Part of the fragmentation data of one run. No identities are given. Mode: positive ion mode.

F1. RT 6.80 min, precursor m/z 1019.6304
95.1105(7%)
104.1063(24%)
169.0020(9%)
184.0727(9%)
263.0932(8%)
383.7214(10%)
386.2567(8%)
397.2222(8%)
460.2523(11%)
478.3404(7%)
490.0663(7%)
496.3407(100%)
497.3397(31%)
498.3473(9%)
498.3633(11%)
518.3236(24%)
520.3260(7%)
1017.6703(7%)

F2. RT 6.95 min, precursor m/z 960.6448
101.0797(9%)
104.1052(8%)
105.1124(8%)
184.0668(14%)
209.1182(9%)
279.1868(8%)
313.1553(8%)
480.2837(9%)
505.3483(15%)
522.3541(100%)
523.3589(38%)
523.4129(8%)
524.2916(9%)
524.3542(12%)
524.3880(9%)
544.3404(20%)
629.1752(9%)
958.6201(8%)

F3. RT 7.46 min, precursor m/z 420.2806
92.0605(37%)
145.0645(32%)
149.0275(46%)
155.0052(43%)
171.0108(34%)
178.0143(41%)
178.1310(43%)
186.1171(41%)
199.0064(31%)
203.1502(34%)
237.0626(38%)
241.2158(38%)
293.1347(73%)
309.1470(38%)
333.1511(43%)
399.0705(49%)
417.4782(41%)
420.2795(100%)

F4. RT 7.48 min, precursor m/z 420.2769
47.0700(26%)
108.0450(29%)
133.9833(32%)
136.0808(26%)
143.0650(29%)
159.1134(31%)
173.0132(28%)
212.9938(28%)
229.2015(25%)
247.0022(25%)
273.2332(26%)
280.0177(26%)
293.1329(25%)
319.1677(27%)
335.2002(29%)
340.3958(26%)
367.1783(29%)
420.2786(100%)

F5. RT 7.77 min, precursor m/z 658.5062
89.0581(24%)
116.0892(17%)
133.0880(100%)
141.1454(17%)
177.0449(18%)
177.1171(20%)
198.9728(16%)
211.1208(16%)
221.1426(25%)
302.8841(16%)
321.2451(19%)
343.0232(21%)
359.3279(17%)
407.3053(22%)
459.2743(47%)
460.2804(25%)
475.0790(17%)
643.5622(19%)

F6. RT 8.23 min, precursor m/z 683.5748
133.0897(10%)
138.0194(12%)
158.0895(12%)
159.1034(10%)
171.0108(10%)
222.0531(10%)
231.2375(12%)
240.2350(11%)
259.1003(10%)
311.1847(10%)
353.2689(100%)
354.2699(12%)
354.3425(10%)
355.2786(11%)
359.7844(11%)
369.7807(10%)
465.4013(10%)
505.3798(11%)

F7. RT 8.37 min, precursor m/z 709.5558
129.0478(5%)
168.9425(5%)
184.0746(12%)
294.1941(5%)
329.3010(5%)
349.1993(5%)
353.2662(100%)
354.2687(35%)
358.0643(5%)
359.0489(6%)
361.3466(6%)
376.7823(5%)
378.3403(6%)
379.2821(95%)
380.1750(5%)
380.2874(37%)
381.2737(7%)
385.2336(5%)

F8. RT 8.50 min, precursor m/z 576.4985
88.0780(18%)
119.0838(15%)
123.1151(14%)
211.0545(14%)
219.1720(100%)
220.1834(18%)
263.1287(13%)
270.2022(15%)
287.9775(14%)
295.8470(12%)
298.3121(52%)
299.3124(26%)
305.2096(27%)
339.2745(15%)
357.2134(15%)
359.2075(13%)
429.3038(15%)
576.5003(96%)

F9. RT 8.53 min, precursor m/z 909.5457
184.0725(5%)
196.8694(6%)
379.2776(4%)
553.2573(100%)
553.3476(4%)
554.2574(35%)
555.2642(12%)
556.2623(4%)
907.7726(4%)

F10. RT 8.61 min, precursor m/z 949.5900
135.0024(24%)
209.0895(18%)
259.1357(18%)
277.2074(17%)
313.2222(20%)
394.1893(18%)
438.2053(18%)
446.1644(20%)
478.2390(19%)
625.2820(17%)
635.2534(18%)
635.3687(19%)
659.3067(26%)
717.2491(20%)
799.4867(18%)
913.5664(21%)
947.5549(20%)
949.5838(100%)

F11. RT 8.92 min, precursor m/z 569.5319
71.0543(8%)
95.0852(9%)
97.0963(8%)
111.0766(8%)
117.0363(13%)
117.0722(15%)
122.0233(8%)
123.1105(8%)
125.1460(9%)
169.9361(8%)
233.0789(8%)
239.2376(9%)
317.2495(14%)
331.2991(8%)
332.2910(8%)
526.2417(9%)
548.0749(9%)
569.5332(100%)

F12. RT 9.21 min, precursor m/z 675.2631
137.0100(10%)
146.0694(11%)
147.0875(10%)
151.1830(11%)
171.0186(13%)
177.0899(11%)
184.0715(10%)
244.1610(10%)
268.9713(11%)
292.1961(10%)
364.2016(10%)
376.0997(12%)
407.1429(53%)
408.1408(11%)
408.1764(10%)
421.3541(9%)
656.2979(12%)
675.2600(100%)

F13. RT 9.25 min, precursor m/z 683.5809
89.0640(20%)
95.0873(14%)
152.0103(13%)
217.1482(14%)
239.0654(15%)
265.1706(14%)
285.2984(14%)
333.1979(13%)
353.2833(100%)
354.2858(38%)
355.2968(15%)
368.2915(17%)
392.3127(14%)
400.3425(17%)
449.0831(14%)
497.3722(14%)
552.3375(15%)
666.6104(14%)

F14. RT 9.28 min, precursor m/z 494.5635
121.0174(16%)
133.0529(14%)
134.0845(16%)
137.0086(12%)
155.0163(24%)
167.7971(14%)
171.0138(13%)
183.0732(13%)
208.9771(16%)
227.0185(13%)
251.0379(15%)
255.2282(13%)
268.1015(12%)
272.0217(11%)
363.1701(11%)
458.1942(13%)
475.3973(12%)
494.5639(100%)

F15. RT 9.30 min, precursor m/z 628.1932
223.0611(33%)
224.0649(14%)
225.0441(27%)
269.9732(14%)
285.0080(29%)
297.0810(14%)
299.0625(100%)
301.0697(16%)
303.0148(19%)
355.0685(94%)
356.0771(24%)
357.0546(15%)
357.0746(16%)
359.0288(45%)
371.1014(20%)
372.1044(22%)
373.0797(22%)
429.0862(22%)

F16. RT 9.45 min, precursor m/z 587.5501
120.0922(9%)
124.0921(12%)
218.1984(8%)
226.9471(9%)
270.8759(8%)
276.9560(8%)
292.2304(10%)
339.2898(8%)
344.8448(9%)
369.2271(8%)
402.2224(8%)
439.2089(9%)
474.2437(9%)
483.1906(9%)
487.3991(9%)
517.3108(13%)
585.3918(10%)
587.5527(100%)

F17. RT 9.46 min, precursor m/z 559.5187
120.0922(14%)
137.0963(13%)
147.1166(13%)
164.1225(13%)
171.1384(18%)
184.9180(14%)
209.0522(14%)
227.1268(11%)
250.1366(13%)
303.2201(11%)
361.2451(14%)
371.2697(10%)
381.1869(11%)
405.2382(10%)
460.4574(14%)
511.3147(11%)
556.5179(10%)
559.5132(100%)

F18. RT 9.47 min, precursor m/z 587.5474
57.9413(14%)
174.1237(9%)
184.0862(12%)
198.0961(14%)
202.8642(8%)
205.0873(9%)
226.0164(10%)
236.0843(9%)
283.2572(10%)
335.2039(11%)
359.7086(9%)
371.1315(10%)
411.3152(11%)
420.3387(10%)
525.8866(9%)
552.3748(9%)
571.4022(11%)
587.5491(100%)

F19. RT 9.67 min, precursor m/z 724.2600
101.0738(7%)
102.1257(6%)
112.9070(7%)
133.0761(6%)
138.9039(6%)
149.1321(6%)
175.1511(6%)
244.9759(6%)
349.0699(6%)
360.1579(5%)
437.2116(6%)
683.2356(100%)
683.9943(6%)
684.2359(31%)
685.2361(57%)
686.2374(14%)
701.2448(9%)
722.6666(6%)

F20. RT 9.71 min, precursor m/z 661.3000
177.0873(23%)
177.1138(12%)
182.9981(13%)
187.1494(12%)
209.0751(12%)
215.1258(12%)
242.8365(12%)
264.2747(13%)
353.2268(18%)
467.3720(14%)
477.3698(12%)
525.3807(14%)
640.2986(12%)
643.2909(100%)
644.2869(29%)
645.4752(18%)
659.2624(27%)
659.4056(12%)

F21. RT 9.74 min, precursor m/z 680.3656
135.0787(13%)
173.1206(14%)
206.0936(12%)
271.2190(15%)
281.2435(13%)
447.9594(12%)
454.1329(19%)
509.1840(30%)
565.2474(27%)
604.9158(13%)
619.9597(12%)
621.3106(25%)
622.2951(14%)
643.2919(100%)
644.2792(12%)
661.3118(17%)
676.3124(12%)
677.3182(18%)

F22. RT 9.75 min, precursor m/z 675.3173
89.0584(13%)
90.9785(13%)
184.0733(15%)
217.9283(13%)
218.2630(13%)
226.9500(17%)
287.2562(12%)
321.9227(12%)
333.2162(12%)
339.3406(14%)
345.2805(15%)
353.1902(20%)
494.9106(14%)
560.5065(13%)
616.9341(12%)
655.3414(12%)
673.5107(15%)
675.3182(100%)

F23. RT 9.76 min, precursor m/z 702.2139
223.0644(20%)
224.0668(24%)
225.0411(18%)
237.2129(18%)
281.0559(19%)
285.0082(30%)
297.0882(19%)
299.0618(45%)
341.0130(22%)
355.0710(100%)
356.0739(25%)
357.0704(25%)
359.0300(98%)
371.1035(32%)
373.0885(31%)
430.0912(18%)
643.3018(20%)
644.5328(18%)

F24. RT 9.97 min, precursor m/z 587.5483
104.0068(14%)
119.0858(14%)
175.0329(11%)
176.0624(14%)
181.1556(11%)
186.0906(14%)
190.0134(11%)
199.1051(11%)
210.0658(10%)
230.0153(11%)
301.0194(14%)
301.2298(11%)
322.8869(10%)
400.3155(10%)
407.3062(12%)
455.3321(11%)
469.3219(10%)
587.5515(100%)

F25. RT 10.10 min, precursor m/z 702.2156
167.0606(31%)
223.0657(35%)
223.1031(17%)
228.2606(16%)
232.9063(18%)
284.9997(20%)
297.0876(54%)
299.0638(35%)
355.0714(55%)
356.0661(40%)
359.0284(20%)
371.1001(100%)
372.1031(33%)
415.0370(17%)
429.0877(45%)
430.0961(16%)
445.1199(34%)
446.1166(17%)

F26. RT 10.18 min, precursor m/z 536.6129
53.0365(16%)
134.0618(16%)
159.0185(13%)
169.1566(15%)
176.0679(14%)
213.0987(13%)
219.9198(15%)
237.1093(13%)
270.3170(15%)
281.2900(21%)
282.2795(70%)
283.2803(32%)
285.2821(13%)
299.3065(18%)
299.3419(13%)
307.0192(14%)
497.3952(13%)
536.6115(100%)

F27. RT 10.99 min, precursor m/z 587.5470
93.0704(15%)
107.9666(10%)
120.0006(10%)
140.0645(11%)
147.0201(11%)
175.0351(12%)
176.0650(14%)
201.9563(12%)
216.9213(10%)
226.9559(12%)
227.9452(12%)
237.0842(12%)
288.9566(12%)
298.9564(12%)
324.1986(12%)
343.2258(13%)
378.1884(12%)
587.5455(100%)

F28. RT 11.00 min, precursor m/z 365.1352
90.9708(65%)
148.0100(60%)
155.9249(72%)
158.9631(57%)
163.0595(100%)
165.0941(69%)
175.0299(63%)
184.8854(75%)
238.1567(67%)
241.1511(83%)
248.1251(65%)
256.1397(84%)
275.3041(72%)
284.3288(84%)
298.9804(56%)
306.1381(63%)
307.1023(60%)
357.3110(71%)

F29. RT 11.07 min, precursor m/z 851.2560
196.0956(22%)
223.0632(30%)
225.0641(26%)
297.0795(35%)
299.0655(41%)
328.7794(23%)
341.0192(19%)
355.0706(100%)
356.0723(67%)
357.0608(19%)
359.0294(68%)
359.0766(31%)
370.8608(19%)
371.0988(96%)
372.1045(38%)
373.1076(20%)
415.0289(24%)
445.1147(25%)

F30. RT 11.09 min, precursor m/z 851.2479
225.0445(15%)
285.0017(18%)
297.0818(22%)
298.0808(33%)
299.0590(37%)
301.0636(16%)
355.0665(100%)
356.0677(23%)
357.0653(57%)
359.0321(23%)
371.1020(83%)
372.0999(46%)
415.0385(18%)
429.0901(23%)
430.0994(25%)
431.0810(22%)
445.1168(18%)
447.1186(16%)

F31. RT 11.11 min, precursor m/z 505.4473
147.0081(82%)
159.0008(76%)
162.9988(77%)
201.0253(75%)
205.8854(64%)
226.9591(66%)
236.0173(81%)
255.9233(70%)
256.2621(80%)
272.9444(78%)
279.1371(72%)
303.2166(87%)
399.2219(64%)
420.7019(66%)
437.0826(76%)
442.1385(77%)
467.3686(100%)
503.4067(77%)

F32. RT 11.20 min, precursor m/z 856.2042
223.0673(64%)
224.0620(28%)
234.2127(24%)
285.9974(26%)
302.0580(24%)
355.0688(81%)
356.0698(62%)
357.0690(100%)
358.0611(27%)
360.0410(31%)
361.0213(49%)
371.0953(39%)
372.1037(44%)
373.0962(50%)
374.0970(44%)
430.0868(26%)
431.0819(56%)
856.2155(71%)

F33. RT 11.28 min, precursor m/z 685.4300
139.0086(16%)
162.0595(14%)
177.0999(16%)
185.1227(18%)
216.9221(15%)
226.9550(26%)
242.2834(30%)
243.2261(17%)
258.0063(16%)
281.1089(17%)
284.8040(15%)
335.0972(15%)
358.9688(14%)
378.9181(15%)
412.8431(14%)
616.5266(14%)
683.6294(15%)
685.4356(100%)

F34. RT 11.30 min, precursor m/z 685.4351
106.0623(12%)
135.1272(12%)
158.9639(21%)
176.0739(11%)
200.1215(11%)
206.0765(11%)
216.9303(19%)
219.9285(11%)
226.9508(19%)
238.1111(12%)
242.1061(12%)
271.9731(11%)
386.3351(12%)
423.3114(11%)
459.2765(12%)
465.0930(11%)
480.9949(11%)
685.4329(100%)

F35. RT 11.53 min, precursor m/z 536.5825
118.9733(14%)
147.0183(20%)
193.1921(15%)
198.8616(14%)
226.9719(16%)
237.2475(14%)
253.2662(14%)
264.2701(24%)
273.1754(13%)
279.9925(15%)
282.2798(35%)
284.3058(28%)
287.1765(37%)
318.0266(14%)
354.3689(14%)
354.8968(15%)
469.3731(18%)
536.5780(100%)

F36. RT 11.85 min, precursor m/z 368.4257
119.0854(12%)
124.0921(9%)
161.1286(12%)
163.0204(11%)
177.0561(14%)
182.0287(7%)
182.9714(13%)
193.9963(9%)
207.1052(10%)
213.1130(10%)
259.1295(8%)
324.3228(18%)
324.3814(14%)
325.3345(8%)
326.3285(16%)
350.2780(9%)
366.1927(10%)
368.4250(100%)

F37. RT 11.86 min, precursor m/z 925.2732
223.0614(43%)
297.0786(14%)
299.0597(24%)
355.0706(100%)
356.0714(14%)
357.0710(12%)
359.0439(17%)
370.9595(12%)
371.1002(33%)
372.1046(13%)
373.1008(37%)
399.2696(12%)
429.0966(19%)
430.0825(13%)
431.0797(22%)
446.1258(22%)
922.0128(34%)
923.0229(13%)

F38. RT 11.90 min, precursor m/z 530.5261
83.0601(11%)
90.9750(13%)
120.0034(15%)
135.1156(14%)
148.9354(11%)
158.9606(11%)
162.9987(12%)
190.0268(12%)
191.0146(13%)
194.0183(15%)
227.0218(10%)
274.1772(10%)
305.1604(13%)
323.9481(11%)
358.9968(11%)
397.9834(11%)
528.6255(10%)
530.5287(100%)

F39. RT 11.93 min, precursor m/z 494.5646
87.9772(8%)
112.9998(10%)
147.0199(11%)
162.0505(7%)
162.9958(9%)
176.0700(9%)
213.9782(9%)
218.9180(7%)
220.1816(8%)
226.9549(8%)
233.9233(7%)
242.3067(7%)
264.9178(7%)
270.3166(8%)
272.3040(7%)
391.3187(9%)
464.5178(7%)
494.5647(100%)

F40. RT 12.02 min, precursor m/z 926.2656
167.0524(18%)
239.1020(18%)
297.0737(16%)
298.0811(17%)
299.0596(27%)
300.0588(25%)
355.0688(66%)
356.0675(17%)
359.0258(37%)
371.1029(100%)
372.0996(27%)
373.0962(34%)
429.0856(55%)
430.0842(31%)
431.0819(20%)
445.1112(19%)
446.1183(17%)
922.0158(22%)

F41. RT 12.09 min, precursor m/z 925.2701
223.0638(24%)
281.0435(14%)
297.0815(21%)
299.0635(40%)
355.0685(100%)
356.0690(61%)
357.0669(20%)
358.0728(16%)
359.0309(15%)
371.0995(64%)
372.0990(45%)
373.0948(30%)
429.0880(41%)
445.1164(33%)
446.1212(14%)
541.8944(14%)
922.0079(35%)
923.0021(16%)

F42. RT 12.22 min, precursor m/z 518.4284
87.9756(71%)
104.0042(66%)
132.9914(73%)
134.9957(68%)
148.0345(67%)
149.0909(67%)
162.0511(66%)
179.0108(76%)
188.9216(67%)
216.9191(93%)
230.0635(79%)
230.9992(79%)
254.2060(77%)
270.2909(67%)
270.3277(71%)
336.1771(67%)
515.3599(67%)
516.5056(100%)

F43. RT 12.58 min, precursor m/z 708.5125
206.8938(8%)
439.1912(11%)
495.2664(40%)
496.2730(38%)
525.3546(9%)
551.3285(69%)
551.3948(11%)
552.3301(19%)
553.3232(15%)
607.3899(100%)
607.4553(11%)
608.3920(41%)
609.3952(13%)
639.4959(12%)
663.4539(68%)
664.4589(51%)
665.4557(10%)
705.8525(9%)

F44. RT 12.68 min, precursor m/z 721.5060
175.1324(7%)
286.9729(7%)
298.9734(7%)
300.1743(7%)
317.8620(9%)
318.9972(7%)
431.0807(8%)
495.2634(18%)
495.3202(11%)
496.2590(18%)
551.3287(33%)
607.3823(28%)
638.7852(7%)
663.4515(15%)
664.4567(12%)
685.4370(100%)
686.4431(12%)
718.7963(7%)

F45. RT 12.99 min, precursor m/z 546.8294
80.9513(76%)
148.0414(70%)
162.0502(79%)
168.0498(68%)
180.1026(72%)
183.0438(68%)
184.9800(76%)
188.1051(65%)
193.9823(65%)
206.8923(91%)
216.9263(96%)
226.9518(100%)
243.9530(86%)
293.8636(72%)
322.0081(64%)
449.1926(70%)
477.0006(70%)
526.2559(72%)

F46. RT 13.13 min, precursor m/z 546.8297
90.9782(51%)
111.0388(39%)
132.9932(44%)
157.0287(43%)
158.9616(60%)
162.0581(38%)
162.9964(39%)
184.9851(43%)
206.9044(39%)
208.8908(58%)
216.9227(100%)
218.9202(97%)
223.9527(40%)
226.9525(58%)
234.1270(43%)
298.3540(49%)
352.7929(42%)
417.2300(50%)

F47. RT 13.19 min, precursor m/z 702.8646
50.0537(14%)
90.9746(23%)
107.9624(25%)
115.1145(14%)
158.9591(18%)
216.9274(18%)
225.1922(17%)
226.9521(100%)
279.2862(14%)
281.0531(14%)
294.9381(18%)
308.0051(15%)
317.1606(15%)
339.2829(14%)
362.9280(18%)
410.8756(14%)
499.8133(15%)
524.8292(15%)

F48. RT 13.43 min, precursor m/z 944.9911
122.0540(49%)
168.0315(30%)
193.0805(30%)
199.9581(32%)
241.0088(43%)
274.0945(28%)
285.2376(44%)
350.8951(46%)
366.2034(29%)
366.8732(33%)
389.4117(36%)
523.9184(34%)
742.3889(40%)
751.1678(32%)
753.5452(44%)
827.7391(29%)
854.7403(32%)
944.9951(100%)

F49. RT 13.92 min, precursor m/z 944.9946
115.0378(58%)
217.1042(61%)
281.1265(64%)
339.1425(100%)
592.7245(68%)
604.6267(66%)
642.5792(66%)
659.7605(59%)
695.6574(58%)
726.6631(74%)
741.7886(63%)
753.5677(67%)
786.7441(58%)
801.6967(74%)
814.5248(97%)
826.9915(61%)
938.1479(89%)
941.0545(63%)

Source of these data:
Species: Homo sapiens
Instrument: maXis
Method: C18 reversed-phase, positive ESI, maXis qTOF
Material: sputum
Title: Cross Sectional CF Sputum Samples
